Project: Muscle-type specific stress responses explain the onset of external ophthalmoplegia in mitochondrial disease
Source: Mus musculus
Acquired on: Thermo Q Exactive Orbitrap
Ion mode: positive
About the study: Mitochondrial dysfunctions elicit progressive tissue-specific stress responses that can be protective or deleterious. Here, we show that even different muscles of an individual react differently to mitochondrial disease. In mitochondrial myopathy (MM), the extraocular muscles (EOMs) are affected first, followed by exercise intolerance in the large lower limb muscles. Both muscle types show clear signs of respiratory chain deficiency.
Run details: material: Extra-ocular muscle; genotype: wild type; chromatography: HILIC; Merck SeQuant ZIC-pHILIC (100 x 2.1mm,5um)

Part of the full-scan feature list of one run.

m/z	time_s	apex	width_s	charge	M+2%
149.081	214	1.8e5	63	-	-
235.154	214	1.1e5	42	-	-
273.131	214	9.5e4	16	-	-
147.076	214	9.2e4	45	-	-
90.055	215	5.1e5	70	-	-
195.076	215	1.3e5	40	-	-
118.082	215	1.2e5	11	-	-
115.075	215	8.5e4	9	-	-
123.020	216	1.2e5	9	-	-
131.162	216	1.2e5	48	-	-
290.160	216	1.0e5	52	-	-
296.207	216	9.0e4	35	-	-
262.165	216	8.5e4	28	-	-
82.053	218	1.7e6	142	1	-
81.045	218	7.1e5	215	-	-
329.005	219	4.0e5	68	-	-
123.069	219	1.2e5	20	-	-
123.063	220	1.6e5	15	-	-
123.041	220	1.4e5	13	-	-
265.069	220	1.1e5	29	-	-
197.173	221	1.0e5	32	-	-
245.100	222	2.1e5	32	-	-
58.065	222	2.0e5	14	-	-
371.315	222	1.5e5	57	-	-
106.029	222	9.6e4	20	-	-
198.149	222	8.2e4	21	-	-
274.165	223	8.1e4	27	-	-
274.191	223	8.1e4	23	-	-
243.088	225	5.7e5	38	-	-
204.187	225	2.6e5	15	-	-
201.112	225	9.9e4	21	-	-
174.022	225	9.0e4	28	-	-
196.170	226	5.9e5	42	-	-
57.070	226	8.4e4	16	-	-
206.085	227	8.9e4	27	-	-
59.061	228	1.4e6	9	-	-
123.051	228	8.2e5	15	-	-
80.049	228	3.7e5	33	-	-
391.284	228	1.7e5	62	-	-
203.176	228	1.0e5	23	-	-
229.143	228	9.7e4	26	-	-
96.044	229	5.6e5	44	-	-
118.091	229	9.3e4	22	-	-
79.042	231	1.6e5	35	-	-
131.090	231	1.1e5	45	-	-
204.187	232	2.5e5	6	-	-
249.063	232	1.6e5	19	-	-
123.069	232	1.0e5	19	-	-
247.204	232	9.1e4	13	-	-
383.217	232	8.8e4	23	-	-
145.097	232	8.0e4	16	-	-
228.232	233	1.4e5	60	-	-
419.315	234	2.0e5	64	-	-
199.169	234	1.1e5	37	-	-
189.149	234	1.0e5	27	-	-
100.112	234	8.4e4	28	-	-
202.192	236	3.3e5	16	-	-
123.063	236	2.0e5	15	-	-
300.201	236	9.8e4	15	-	-
230.139	236	8.5e4	11	-	-
102.091	238	4.5e5	5	-	-
203.179	238	1.9e5	11	-	-
123.041	238	1.3e5	15	-	-
262.144	238	9.1e4	18	-	-
400.244	238	8.6e4	35	-	-
70.042	239	2.8e5	14	-	-
268.263	239	2.6e5	11	-	-
193.134	239	2.4e5	22	-	-
264.124	239	1.6e5	26	-	-
224.121	239	9.0e4	36	-	-
239.128	239	9.0e4	47	-	-
164.136	239	8.7e4	13	-	-
286.165	239	8.4e4	18	-	-
99.092	239	8.0e4	26	-	-
67.029	240	1.2e5	47	-	-
124.097	240	9.2e4	39	-	-
260.934	240	9.0e4	7	-	-
304.300	240	8.3e4	5	-	-
144.982	241	1.1e6	12	-	-
146.081	241	7.1e5	49	-	-
146.980	241	5.2e5	15	-	-
208.064	241	2.5e5	9	-	-
404.242	241	2.2e5	5	-	-
256.165	241	1.6e5	12	-	-
318.264	241	1.5e5	5	-	-
214.253	242	5.6e5	6	-	-
244.263	242	4.1e5	12	-	-
239.139	243	1.9e6	12	-	-
426.321	243	1.4e6	7	-	-
202.204	243	9.6e5	15	-	-
57.070	243	7.2e5	8	-	-
58.065	243	6.4e5	7	-	-
402.212	243	6.1e5	7	-	-
310.222	243	3.6e5	5	-	-
190.107	245	2.0e6	6	-	-
511.350	245	1.4e6	5	-	-
314.181	245	1.4e6	5	-	-
288.217	245	1.3e6	7	-	-
240.144	245	1.1e6	6	-	-
229.155	245	1.1e6	6	-	-
344.260	245	1.0e6	6	-	-
531.295	245	9.8e5	5	-	-
332.243	245	9.3e5	7	-	-
176.164	245	6.1e5	5	-	-
59.049	245	3.7e5	3	-	-
71.049	245	3.5e5	3	-	-
124.052	246	2.0e6	5	-	-
298.096	246	1.9e6	6	-	-
270.154	246	1.8e6	6	-	-
223.117	246	1.5e6	6	-	-
57.070	246	1.4e6	6	-	-
142.123	246	1.3e6	16	-	-
253.128	246	1.3e6	5	-	-
186.149	246	1.2e6	6	-	-
186.112	246	1.1e6	8	-	-
173.081	246	1.0e6	5	-	-
58.065	246	1.0e6	5	-	-
201.875	246	8.4e5	8	-	-
215.139	246	7.6e5	9	-	-
157.097	246	6.3e5	9	-	-
124.087	246	5.8e5	20	-	-
62.059	246	5.7e5	12	-	-
128.107	246	5.3e5	7	-	-
180.102	246	4.9e5	7	-	-
201.951	246	4.8e5	8	-	-
136.039	246	4.4e5	10	-	-
152.071	246	4.3e5	6	-	-
131.081	246	3.0e5	16	-	-
70.065	246	3.0e5	8	-	-
319.259	247	1.2e6	6	-	-
439.329	247	8.6e5	7	-	-
189.124	247	7.8e5	7	-	-
146.117	247	6.0e5	10	-	-
59.049	247	5.7e5	3	-	-
202.410	247	5.6e5	10	-	-
119.060	247	2.9e5	8	-	-
136.022	248	6.0e5	44	-	-
69.048	249	1.4e6	3	-	-
69.029	249	1.0e6	7	-	-
199.004	249	5.7e5	6	-	-
69.047	250	1.9e6	9	-	-
139.050	250	1.3e6	5	-	-
407.206	250	8.4e5	213	-	-
69.051	250	6.5e5	8	-	-
121.040	250	5.5e5	3	-	-
148.133	252	9.0e5	25	-	-
171.993	252	5.2e5	8	-	-
385.226	252	4.4e5	10	-	-
316.212	252	3.5e5	21	-	-
173.991	252	3.3e5	5	-	-
226.128	253	1.4e6	9	-	-
304.212	253	1.1e6	12	-	-
159.065	254	6.1e5	8	-	-
277.103	254	4.2e5	7	-	-
124.076	254	3.8e5	8	-	-
143.082	254	1.4e5	25	-	-
191.091	254	1.4e5	9	-	-
170.092	254	1.3e5	11	-	-
142.072	255	1.9e6	5	1	-
302.196	255	1.4e6	14	1	-
116.107	255	1.4e6	16	-	-
59.061	255	1.1e6	6	-	-
202.193	255	7.1e5	6	-	-
158.118	255	6.0e5	13	-	-
86.060	255	5.3e5	62	-	-
207.134	255	5.1e5	6	-	-
183.042	255	4.0e5	8	-	-
136.062	255	3.6e5	6	-	-
174.149	255	3.4e5	29	-	-
125.071	255	2.4e5	19	-	-
140.143	255	2.3e5	13	-	-
196.097	255	1.9e5	7	-	-
141.055	255	1.9e5	8	-	-
187.096	255	1.8e5	28	-	-
95.060	255	1.8e5	14	-	-
260.934	255	1.6e5	22	-	-
160.108	255	1.6e5	6	-	-
140.071	255	1.3e5	14	-	-
130.159	256	1.2e6	41	-	-
146.980	256	4.6e5	116	-	-
166.107	256	3.9e5	13	-	-
123.050	256	3.9e5	6	-	-
58.065	256	3.6e5	15	-	-
149.071	256	3.5e5	7	-	-
202.165	256	3.5e5	9	-	-
260.160	256	3.3e5	7	-	-
168.102	256	2.6e5	27	-	-
234.133	256	1.9e5	41	-	-
170.081	256	1.8e5	13	-	-
125.060	256	1.5e5	13	-	-
321.121	256	1.5e5	8	-	-
117.091	256	1.5e5	14	-	-
191.111	256	1.5e5	46	-	-
146.092	256	1.0e5	13	-	-
123.019	256	9.8e4	8	-	-
138.066	257	1.2e6	11	-	-
126.055	257	5.0e5	8	-	-
208.064	257	3.4e5	9	-	-
234.077	257	2.3e5	50	-	-
218.211	257	2.2e5	9	-	-
